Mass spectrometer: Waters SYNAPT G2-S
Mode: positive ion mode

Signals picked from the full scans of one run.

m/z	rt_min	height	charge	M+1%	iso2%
1101.544	6.48	6.6e3	-	-	-
1097.887	6.48	5.9e3	-	-	-
1101.193	6.48	5.4e3	-	-	-
1036.957	6.48	1.9e3	-	-	-
936.358	6.48	8.7e2	-	-	-
1170.468	6.48	8.6e2	-	-	-
1050.519	6.50	7.2e3	-	-	-
1050.458	6.50	4.4e3	-	-	-
1039.444	6.50	1.7e3	-	-	-
1040.064	6.50	1.4e3	-	-	-
982.329	6.50	1.2e3	-	-	-
1040.297	6.52	2.6e3	-	-	-
1036.683	6.52	2.2e3	-	-	-
985.440	6.54	6.0e3	-	-	-
985.695	6.54	5.0e3	-	-	-
1112.375	6.54	1.5e3	-	-	-
1181.582	6.54	1.4e3	-	-	-
1112.613	6.54	1.1e3	-	-	-
257.157	6.55	5.6e3	-	-	-
1100.490	6.55	1.5e3	-	-	-
1040.074	6.55	1.5e3	-	-	-
1169.890	6.55	9.5e2	-	-	-
1170.573	6.57	2.2e3	-	-	-
1100.424	6.57	1.9e3	-	-	-
1181.399	6.57	1.6e3	-	-	-
1170.595	6.57	1.5e3	-	-	-
985.587	6.57	1.5e3	-	-	-
1166.515	6.57	8.4e2	-	-	-
1169.576	6.59	1.2e3	-	-	-
936.610	6.59	8.0e2	-	-	-
1101.366	6.60	7.4e3	-	-	-
1040.516	6.60	5.2e3	-	-	-
1100.366	6.60	5.0e3	-	-	-
1112.434	6.60	4.9e3	-	-	-
1097.896	6.60	4.7e3	-	-	-
1101.127	6.60	4.4e3	-	-	-
1112.325	6.60	2.2e3	-	-	-
1097.542	6.62	1.2e3	-	-	-
1181.712	6.64	1.6e3	-	-	-
1040.451	6.66	8.2e3	-	-	-
1040.241	6.66	7.7e3	-	-	-
1112.253	6.66	4.9e3	-	-	-
1097.597	6.66	9.8e2	-	-	-
1191.393	6.67	2.2e3	-	-	-
1100.842	6.67	1.3e3	-	-	-
985.215	6.67	1.0e3	-	-	-
1036.797	6.67	9.0e2	-	-	-
1036.896	6.69	5.3e3	-	-	-
1169.385	6.69	1.4e3	-	-	-
1166.021	6.69	1.1e3	-	-	-
1097.426	6.69	8.7e2	-	-	-
1050.688	6.71	7.3e3	-	-	-
1100.597	6.71	1.5e3	-	-	-
1097.958	6.71	1.3e3	-	-	-
1040.402	6.72	2.2e3	-	-	-
985.748	6.72	1.1e3	-	-	-
1100.716	6.75	1.8e3	-	-	-
1040.563	6.75	1.5e3	-	-	-
1101.193	6.75	1.1e3	-	-	-
1101.778	6.75	7.0e2	-	-	-
1098.245	6.75	5.9e2	-	-	-
1170.459	6.77	7.7e3	-	-	-
1170.391	6.77	7.0e3	-	-	-
1170.318	6.77	4.4e3	-	-	-
985.640	6.79	7.4e3	-	-	-
464.282	6.79	1.9e3	-	-	-
1040.190	6.79	1.7e3	-	-	-
353.230	6.79	1.0e3	-	-	-
237.149	6.80	1.2e3	-	-	-
253.143	6.82	1.0e3	-	-	-
1097.486	6.82	8.8e2	-	-	-
1169.147	6.82	8.4e2	-	-	-
1101.072	6.87	7.4e2	-	-	-
179.143	6.91	7.2e3	1	15	-
368.149	6.91	4.7e3	-	-	-
384.116	6.91	3.1e3	-	-	-
1170.382	6.91	1.0e3	-	-	-
390.132	6.91	8.4e2	-	-	-
221.153	6.92	2.3e3	-	-	-
308.207	6.92	8.1e2	-	-	-
218.154	6.96	6.6e2	-	-	-
1097.718	6.96	5.1e2	-	-	-
1040.174	6.96	4.7e2	-	-	-
373.273	6.98	4.3e3	-	-	-
985.698	6.98	5.1e2	-	-	-
116.976	6.98	4.2e2	-	-	-
974.495	6.99	3.9e3	1	57	22
1040.124	6.99	5.6e2	-	-	-
979.453	6.99	5.5e2	-	-	-
342.264	6.99	4.7e2	-	-	-
219.138	7.02	2.3e3	-	-	-
1170.262	7.02	1.1e3	-	-	-
357.168	7.02	8.0e2	-	-	-
333.203	7.02	5.8e2	-	-	-
1169.576	7.02	5.1e2	2	132	-
439.356	7.02	4.9e2	-	-	-
350.253	7.04	8.3e2	-	-	-
1101.537	7.04	7.2e2	-	-	-
330.173	7.07	7.7e2	-	-	-
1101.486	7.07	4.6e2	-	-	-
1069.559	7.09	6.9e3	1	67	25
305.209	7.09	1.4e3	-	-	-
279.158	7.09	1.1e3	-	-	-
1091.544	7.09	8.4e2	-	-	-
1040.402	7.09	6.0e2	-	-	-
1170.340	7.09	3.8e2	-	-	-
368.280	7.16	2.7e3	-	-	-
1169.662	7.16	4.9e2	-	-	-
329.173	7.18	2.2e3	-	-	-
335.220	7.18	8.1e2	-	-	-
398.241	7.19	1.8e3	-	-	-
277.216	7.19	5.6e2	-	-	-
1101.425	7.19	4.6e2	-	-	-
423.235	7.21	6.0e2	-	-	-
235.167	7.21	5.1e2	-	-	-
972.481	7.21	4.1e2	-	-	-
536.333	7.23	1.2e3	-	-	-
214.253	7.26	7.0e2	-	-	-
616.461	7.29	4.6e2	1	48	-
267.159	7.29	4.3e2	-	-	-
225.185	7.32	5.7e2	-	-	-
357.207	7.34	2.8e3	-	-	-
336.250	7.34	4.2e2	-	-	-
144.992	7.36	6.7e2	-	-	-
279.234	7.39	6.7e2	-	-	-
119.085	7.41	4.5e3	-	-	-
337.236	7.41	1.1e3	-	-	-
279.230	7.41	5.4e2	-	-	-
633.356	7.43	1.1e3	-	-	-
186.186	7.43	6.3e2	-	-	-
812.442	7.44	4.7e2	1	38	-
285.204	7.46	8.5e2	-	-	-
337.200	7.46	5.8e2	-	-	-
283.060	7.50	1.6e3	-	-	-
348.325	7.50	5.7e2	-	-	-
337.235	7.51	1.0e3	1	19	-
674.505	7.51	6.2e2	-	-	-
268.264	7.53	6.3e3	-	-	-
353.210	7.53	4.4e2	-	-	-
329.316	7.56	1.6e3	-	-	-
171.149	7.56	5.1e2	-	-	-
307.188	7.58	2.0e3	-	-	-
323.162	7.58	5.3e2	-	-	-
346.311	7.59	2.2e3	1	26	-
435.198	7.59	1.6e3	-	-	-
229.086	7.61	7.7e2	-	-	-
304.300	7.61	5.0e2	-	-	-
518.323	7.64	7.9e3	1	30	-
175.133	7.64	6.6e3	-	-	-
103.075	7.64	5.8e3	-	-	-
355.288	7.64	3.0e3	-	-	-
802.398	7.64	2.4e3	-	-	-
350.254	7.64	1.7e3	1	30	11
401.237	7.64	4.8e2	-	-	-
542.323	7.66	3.1e3	-	-	-
341.119	7.66	4.6e2	-	-	-
320.256	7.71	1.1e3	-	-	-
228.269	7.71	6.9e2	-	-	-
280.264	7.71	4.2e2	-	-	-
732.546	7.73	6.7e2	-	-	-
277.218	7.75	4.8e2	-	-	-
823.313	7.76	5.0e3	1	38	-
839.289	7.76	3.3e3	1	46	-
818.359	7.76	2.7e3	-	-	-
374.326	7.76	2.3e3	-	-	-
212.238	7.76	8.9e2	-	-	-
319.225	7.76	4.6e2	-	-	-
242.285	7.78	7.5e2	-	-	-
279.231	7.78	5.4e2	-	-	-
316.322	7.78	5.2e2	-	-	-
640.344	7.80	1.9e3	-	-	-
337.273	7.83	3.7e3	-	-	-
315.194	7.83	6.5e2	-	-	-
200.200	7.83	5.7e2	-	-	-
329.175	7.83	4.9e2	-	-	-
619.284	7.84	8.3e2	-	-	-
329.209	7.84	4.0e2	-	-	-
579.292	7.86	2.7e3	1	25	-
561.283	7.86	8.7e2	-	-	-
284.295	7.86	6.3e2	-	-	-
526.292	7.88	1.8e3	-	-	-
568.338	7.90	8.5e3	1	31	-
355.283	7.90	1.5e3	1	18	-
480.344	7.90	1.3e3	-	-	-
517.338	7.90	7.9e2	-	-	-
263.236	7.90	6.2e2	-	-	-
245.226	7.90	4.0e2	-	-	-
565.383	7.91	4.9e2	-	-	-
318.241	7.93	2.3e3	-	-	-
338.278	7.93	1.1e3	-	-	-
516.247	7.93	1.1e3	-	-	-
545.345	7.93	6.2e2	-	-	-
334.213	7.93	5.9e2	-	-	-
790.588	7.93	5.3e2	-	-	-
363.155	7.93	4.1e2	-	-	-
321.239	7.93	3.9e2	-	-	-
104.107	7.95	2.7e3	-	-	-
289.155	7.95	2.5e3	-	-	-
184.074	7.95	1.8e3	-	-	-
549.297	7.95	5.6e2	-	-	-
